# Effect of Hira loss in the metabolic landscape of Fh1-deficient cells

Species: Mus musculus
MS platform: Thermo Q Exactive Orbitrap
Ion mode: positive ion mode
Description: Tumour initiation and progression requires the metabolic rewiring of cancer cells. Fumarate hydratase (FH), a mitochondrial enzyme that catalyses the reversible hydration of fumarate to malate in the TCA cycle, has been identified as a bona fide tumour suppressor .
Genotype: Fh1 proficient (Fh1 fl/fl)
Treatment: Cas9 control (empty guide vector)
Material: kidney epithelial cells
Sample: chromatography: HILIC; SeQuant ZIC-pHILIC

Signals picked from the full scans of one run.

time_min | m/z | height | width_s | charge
18.12 | 100.039 | 2.2e5 | 22 | -
18.14 | 158.165 | 6.1e5 | 58 | -
18.14 | 111.055 | 4.9e5 | 164 | -
18.14 | 147.076 | 3.0e5 | 80 | -
18.16 | 382.200 | 3.5e5 | 33 | -
18.18 | 124.087 | 1.7e6 | 11 | -
18.18 | 157.097 | 3.6e5 | 72 | -
18.18 | 231.133 | 3.3e5 | 165 | -
18.18 | 156.077 | 3.0e5 | 118 | -
18.18 | 126.103 | 2.8e5 | 119 | -
18.18 | 125.107 | 2.5e5 | 163 | -
18.18 | 299.162 | 2.2e5 | 12 | -
18.24 | 81.017 | 2.5e5 | 58 | -
18.24 | 122.081 | 2.5e5 | 5 | -
18.32 | 88.076 | 1.8e6 | 24 | -
18.32 | 118.086 | 1.2e6 | 172 | -
18.32 | 135.101 | 4.9e5 | 260 | -
18.32 | 86.096 | 2.3e5 | 30 | -
18.38 | 124.087 | 2.0e6 | 66 | -
18.38 | 143.081 | 1.5e6 | 98 | -
18.38 | 189.113 | 9.5e5 | 141 | 1
18.38 | 149.071 | 4.4e5 | 82 | -
18.38 | 165.113 | 3.2e5 | 105 | -
18.38 | 213.123 | 3.2e5 | 145 | -
18.38 | 156.138 | 3.2e5 | 45 | -
18.38 | 178.122 | 3.0e5 | 146 | -
18.38 | 140.011 | 2.8e5 | 96 | -
18.38 | 183.078 | 2.5e5 | 93 | -
18.38 | 247.226 | 2.3e5 | 22 | -
18.38 | 221.138 | 2.2e5 | 90 | -
18.38 | 139.015 | 2.2e5 | 11 | -
18.40 | 253.133 | 1.5e6 | 24 | -
18.40 | 386.056 | 5.3e5 | 22 | 1
18.40 | 164.067 | 4.2e5 | 192 | -
18.40 | 272.141 | 3.5e5 | 27 | -
18.40 | 169.097 | 2.7e5 | 88 | -
18.46 | 388.053 | 5.9e5 | 20 | 1
18.46 | 442.265 | 4.2e5 | 22 | -
18.52 | 146.165 | 1.8e6 | 71 | -
18.54 | 83.060 | 1.9e6 | 8 | -
18.58 | 482.231 | 1.1e6 | 39 | -
18.68 | 212.076 | 2.7e5 | 28 | -
18.75 | 88.076 | 1.6e6 | 9 | -
18.75 | 102.128 | 1.1e6 | 12 | -
18.75 | 358.050 | 3.5e5 | 73 | -
18.75 | 406.690 | 2.5e5 | 50 | -
18.75 | 406.202 | 2.2e5 | 79 | -
18.81 | 183.078 | 2.5e5 | 59 | -
18.85 | 212.111 | 3.7e5 | 34 | -
18.89 | 212.122 | 2.6e5 | 11 | -
18.95 | 339.620 | 8.6e5 | 51 | -
18.99 | 372.065 | 6.6e5 | 67 | -
19.05 | 187.108 | 6.7e5 | 169 | -
19.07 | 88.076 | 1.7e6 | 15 | 1
19.07 | 445.665 | 3.2e5 | 24 | -
19.07 | 550.708 | 3.0e5 | 38 | -
19.07 | 117.091 | 2.2e5 | 17 | -
19.09 | 305.251 | 1.3e6 | 261 | -
19.09 | 98.983 | 7.0e5 | 135 | -
19.09 | 414.259 | 2.4e5 | 46 | -
19.13 | 212.060 | 2.4e5 | 24 | -
19.15 | 658.247 | 4.5e5 | 46 | -
19.15 | 399.144 | 3.0e5 | 73 | -
19.15 | 137.115 | 2.4e5 | 174 | -
19.15 | 511.732 | 2.2e5 | 11 | -
19.17 | 212.081 | 7.4e5 | 47 | -
19.17 | 360.047 | 3.1e5 | 68 | -
19.19 | 374.062 | 6.2e5 | 80 | 1
19.19 | 299.163 | 2.9e5 | 19 | -
19.21 | 657.254 | 6.1e5 | 60 | -
19.21 | 168.113 | 2.6e5 | 156 | -
19.23 | 88.076 | 1.4e6 | 9 | -
19.23 | 406.189 | 7.1e5 | 55 | 1
19.23 | 578.274 | 2.3e5 | 8 | -
19.25 | 213.094 | 1.1e6 | 21 | -
19.27 | 656.251 | 2.4e6 | 59 | -
19.27 | 323.174 | 8.5e5 | 70 | -
19.27 | 447.159 | 5.0e5 | 73 | 1
19.27 | 428.275 | 4.0e5 | 80 | 1
19.27 | 218.102 | 2.6e5 | 12 | -
19.27 | 340.122 | 2.4e5 | 13 | -
19.29 | 275.103 | 7.0e5 | 77 | -
19.29 | 81.017 | 2.8e5 | 9 | -
19.29 | 427.154 | 2.5e5 | 34 | -
19.31 | 425.177 | 3.4e5 | 58 | -
19.32 | 315.158 | 1.5e6 | 73 | 1
19.32 | 270.148 | 1.4e6 | 70 | -
19.36 | 257.152 | 9.3e5 | 72 | -
19.38 | 212.084 | 2.4e6 | 57 | -
19.38 | 83.060 | 2.3e6 | 65 | -
19.38 | 88.076 | 2.0e6 | 13 | -
19.38 | 143.040 | 1.1e6 | 183 | -
19.38 | 212.081 | 8.0e5 | 21 | -
19.38 | 195.088 | 6.4e5 | 90 | -
19.38 | 144.065 | 6.2e5 | 154 | -
19.38 | 123.040 | 5.1e5 | 205 | -
19.38 | 212.111 | 5.0e5 | 39 | -
19.38 | 300.645 | 4.9e5 | 31 | -
19.38 | 291.640 | 4.7e5 | 20 | -
19.38 | 139.018 | 4.3e5 | 65 | -
19.38 | 151.096 | 3.8e5 | 161 | -
19.38 | 195.122 | 3.6e5 | 180 | -
19.38 | 236.112 | 3.3e5 | 56 | -
19.38 | 149.117 | 3.1e5 | 55 | -
19.38 | 141.066 | 3.1e5 | 66 | -
19.38 | 236.081 | 2.7e5 | 50 | -
19.42 | 285.183 | 2.3e5 | 13 | -
19.44 | 213.094 | 1.3e6 | 14 | -
19.44 | 98.983 | 4.1e5 | 5 | -
19.44 | 511.733 | 2.2e5 | 9 | -
19.46 | 79.021 | 2.7e6 | 5 | -
19.46 | 212.175 | 2.2e5 | 19 | -
19.48 | 98.983 | 6.2e5 | 43 | -
19.48 | 212.077 | 3.9e5 | 13 | -
19.48 | 344.227 | 3.3e5 | 209 | -
19.52 | 139.050 | 2.7e5 | 14 | -
19.56 | 212.118 | 2.3e5 | 33 | -
19.60 | 88.076 | 1.4e6 | 11 | -
19.62 | 243.137 | 3.3e5 | 12 | -
19.64 | 212.085 | 2.0e6 | 87 | -
19.64 | 382.200 | 1.0e6 | 58 | -
19.64 | 424.185 | 6.6e5 | 67 | -
19.64 | 168.069 | 3.3e5 | 72 | -
19.64 | 212.130 | 2.6e5 | 26 | -
19.66 | 90.091 | 2.0e6 | 77 | -
19.66 | 136.112 | 1.9e6 | 44 | -
19.66 | 74.097 | 1.8e6 | 45 | 1
19.66 | 114.091 | 1.6e6 | 118 | -
19.66 | 126.055 | 9.2e5 | 186 | -
19.66 | 86.060 | 7.3e5 | 7 | -
19.66 | 88.112 | 7.3e5 | 73 | -
19.66 | 119.039 | 5.0e5 | 89 | -
19.66 | 100.076 | 4.4e5 | 22 | -
19.66 | 102.055 | 4.1e5 | 11 | -
19.66 | 180.159 | 3.3e5 | 46 | -
19.66 | 105.074 | 2.7e5 | 7 | -
19.66 | 81.017 | 2.6e5 | 11 | -
19.66 | 84.044 | 2.4e5 | 5 | -
19.66 | 139.087 | 2.4e5 | 8 | -
19.66 | 117.091 | 2.4e5 | 7 | -
19.76 | 212.075 | 2.6e5 | 18 | -
19.88 | 193.095 | 5.8e5 | 43 | -
19.90 | 83.060 | 1.9e6 | 26 | -
19.95 | 388.253 | 2.8e5 | 205 | -
19.99 | 88.076 | 1.2e6 | 12 | -
20.03 | 104.070 | 2.3e6 | 13 | -
20.25 | 280.121 | 2.2e5 | 40 | -
20.27 | 83.060 | 1.5e6 | 8 | -
20.49 | 257.152 | 9.2e5 | 21 | -
20.51 | 374.062 | 5.6e5 | 24 | -
20.51 | 84.044 | 2.5e5 | 24 | -
20.51 | 197.017 | 2.3e5 | 51 | -
20.51 | 110.060 | 2.2e5 | 6 | -
20.53 | 656.251 | 1.5e6 | 34 | 1
20.53 | 382.200 | 8.4e5 | 37 | -
20.53 | 372.065 | 6.1e5 | 31 | -
20.55 | 270.148 | 1.3e6 | 17 | -
20.55 | 271.143 | 2.4e5 | 27 | -
20.59 | 74.097 | 1.6e6 | 12 | -
20.59 | 346.031 | 9.3e5 | 292 | -
20.59 | 323.174 | 7.6e5 | 32 | -
20.59 | 98.983 | 6.5e5 | 28 | -
20.59 | 152.128 | 2.8e5 | 36 | -
20.59 | 86.096 | 2.5e5 | 19 | -
20.61 | 81.045 | 2.3e5 | 5 | -
20.63 | 88.076 | 2.3e6 | 27 | 1
20.63 | 212.112 | 5.7e5 | 65 | -
20.63 | 243.137 | 3.0e5 | 60 | -
20.63 | 220.182 | 2.6e5 | 60 | -
20.63 | 299.162 | 2.2e5 | 20 | -
20.65 | 428.275 | 3.3e5 | 33 | -
20.67 | 287.221 | 2.4e6 | 268 | 1
20.67 | 196.080 | 4.2e5 | 65 | -
20.67 | 285.183 | 2.3e5 | 15 | -
20.67 | 166.086 | 2.2e5 | 21 | -
20.69 | 214.099 | 2.6e6 | 67 | -
20.69 | 252.048 | 4.1e5 | 90 | -
20.70 | 399.144 | 2.9e5 | 32 | -
20.72 | 212.109 | 1.0e6 | 57 | -
20.72 | 406.189 | 8.5e5 | 29 | -
20.72 | 200.173 | 5.1e5 | 83 | -
20.72 | 98.984 | 4.2e5 | 7 | -
20.74 | 212.084 | 2.4e6 | 64 | -
20.76 | 300.645 | 3.7e5 | 22 | -
20.76 | 212.114 | 3.6e5 | 44 | -
20.76 | 550.708 | 2.9e5 | 29 | -
20.78 | 212.087 | 2.2e6 | 50 | -
20.78 | 168.069 | 4.0e5 | 58 | -
20.80 | 234.133 | 2.2e5 | 45 | -
20.82 | 445.666 | 3.2e5 | 25 | -
20.82 | 831.026 | 2.4e5 | 8 | -
20.84 | 199.108 | 2.6e5 | 46 | -
20.84 | 342.217 | 2.5e5 | 19 | -
20.86 | 212.106 | 2.4e6 | 68 | -
20.86 | 124.087 | 2.2e6 | 31 | -
20.86 | 348.028 | 3.3e5 | 80 | -
20.86 | 262.143 | 2.4e5 | 7 | -
20.88 | 90.091 | 2.4e6 | 37 | -
20.88 | 102.128 | 1.8e6 | 32 | -
20.88 | 146.165 | 1.8e6 | 53 | -
